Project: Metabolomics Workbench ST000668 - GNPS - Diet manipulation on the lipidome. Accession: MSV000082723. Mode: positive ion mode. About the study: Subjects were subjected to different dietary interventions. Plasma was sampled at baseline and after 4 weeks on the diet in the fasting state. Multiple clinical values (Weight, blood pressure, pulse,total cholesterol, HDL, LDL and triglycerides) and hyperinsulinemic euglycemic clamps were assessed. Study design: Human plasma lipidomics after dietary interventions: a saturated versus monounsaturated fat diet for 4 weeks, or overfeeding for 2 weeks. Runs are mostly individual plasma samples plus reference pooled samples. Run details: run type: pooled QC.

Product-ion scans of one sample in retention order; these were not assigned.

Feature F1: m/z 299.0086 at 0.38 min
> 135.0025 100
> 217.0833 21
> 136.0728 17
> 136.0182 7
> 299.0116 4

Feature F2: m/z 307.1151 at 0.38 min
> 135.0030 100
> 307.1152 47
> 299.0087 18
> 299.1586 9
> 186.0754 9
> 136.0723 9
> 216.9966 8
> 217.0839 7
> 225.1149 6
> 217.1008 5
> 130.9388 4

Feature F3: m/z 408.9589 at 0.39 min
> 135.0022 100
> 307.1150 70
> 217.0796 20
> 217.1009 20
> 225.1064 18
> 299.0134 17
> 268.9997 10
> 308.9586 9
> 307.2072 9
> 136.0750 9
> 299.1311 6
> 299.1824 6
> 164.9196 6
> 186.9975 6
> 244.9485 6
> 186.0729 5
> 307.1652 4
> 307.1454 4
> 136.0235 4

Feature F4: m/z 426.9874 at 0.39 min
> 344.9833 100
> 262.9823 53
> 307.1119 52
> 135.0027 32
> 426.9848 27
> 299.0107 16
> 217.0866 16
> 217.1074 11
> 244.9523 8
> 307.1594 8
> 409.2563 8
> 269.0003 7
> 104.9929 6
> 186.9971 6
> 299.1418 6
> 217.0018 6
> 194.1138 6
> 225.1035 5
> 409.1895 5
> 225.0481 4
> 198.9823 4

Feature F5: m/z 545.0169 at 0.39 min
> 344.9858 100
> 262.9809 82
> 135.0019 40
> 307.1130 34
> 299.0084 31
> 426.9864 12
> 268.9979 12
> 545.0158 12
> 186.9948 10
> 463.0193 9
> 217.0809 9
> 299.1141 8
> 307.1850 8
> 217.1034 7
> 244.9518 6
> 217.0081 6
> 345.1100 6
> 492.9342 6
> 307.1555 4
> 345.1739 4

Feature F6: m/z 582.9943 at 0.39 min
> 344.9841 100
> 262.9801 74
> 299.0097 47
> 307.1154 34
> 268.9976 31
> 426.9881 30
> 135.0016 28
> 186.9961 18
> 545.0211 13
> 307.1489 13
> 463.0118 10
> 418.9912 10
> 427.1171 9
> 544.9459 8
> 217.0794 8
> 217.0004 7
> 409.2100 7
> 433.0069 6
> 299.0909 6
> 345.1057 5
> 254.9914 4
> 343.8798 4
> 328.9274 4

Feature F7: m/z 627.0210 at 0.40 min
> 344.9839 100
> 262.9809 43
> 508.9872 26
> 590.9919 23
> 299.0085 18
> 426.9886 16
> 268.9993 16
> 307.1180 12
> 186.9944 11
> 545.0209 11
> 463.0103 9
> 627.0166 4

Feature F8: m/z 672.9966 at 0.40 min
> 344.9835 100
> 508.9890 42
> 262.9805 38
> 590.9922 20
> 299.0079 16
> 426.9837 16
> 672.9913 15
> 186.9930 7
> 627.0118 7
> 545.0183 7
> 463.0128 6
> 269.0002 6
> 135.0021 5
> 410.9307 4
> 307.1153 4

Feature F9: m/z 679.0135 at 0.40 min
> 344.9843 100
> 508.9897 52
> 268.9976 39
> 262.9804 36
> 515.0051 32
> 590.9862 22
> 433.0056 22
> 679.0039 22
> 672.9953 19
> 299.0081 16
> 186.9951 15
> 426.9844 13
> 350.9996 8
> 597.0158 7
> 545.0191 7
> 307.1149 7
> 627.0179 6
> 463.0090 6
> 582.9932 4

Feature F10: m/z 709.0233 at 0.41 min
> 344.9839 100
> 268.9977 74
> 515.0040 54
> 433.0020 45
> 508.9884 43
> 679.0118 42
> 262.9808 41
> 590.9922 26
> 672.9974 23
> 426.9828 22
> 186.9948 21
> 351.0006 15
> 299.0067 13
> 307.1189 9
> 709.0255 8
> 597.0131 7
> 545.0245 7
> 402.9231 7
> 627.0239 5
> 381.0132 5
> 673.2759 5
> 463.0131 5
> 418.9841 5
> 515.0462 4

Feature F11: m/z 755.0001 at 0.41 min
> 344.9841 100
> 268.9981 69
> 508.9877 61
> 515.0063 60
> 433.0033 42
> 262.9821 37
> 679.0137 33
> 590.9918 31
> 672.9977 25
> 426.9965 22
> 186.9936 15
> 545.0107 15
> 299.0077 15
> 463.0135 13
> 597.0050 11
> 545.0875 10
> 754.9960 9
> 583.0079 9
> 350.9989 8
> 627.0284 7
> 709.0283 6
> 307.1132 6
> 463.0287 5
> 709.3215 5
> 706.7565 5
> 545.0356 5
> 679.0426 5
> 673.3134 5

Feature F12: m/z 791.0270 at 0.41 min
> 344.9824 100
> 268.9963 46
> 508.9861 42
> 679.0140 36
> 433.0011 31
> 590.9893 30
> 426.9816 28
> 515.0031 28
> 262.9804 26
> 673.0005 20
> 754.9891 20
> 186.9945 18
> 299.0060 14
> 545.0181 13
> 463.0161 10
> 627.1638 9
> 597.0115 9
> 299.0165 8
> 433.0179 7
> 648.9220 6
> 591.1582 6
> 307.1091 5
> 509.0158 5
> 350.9944 5
> 755.4553 5
> 708.9682 5
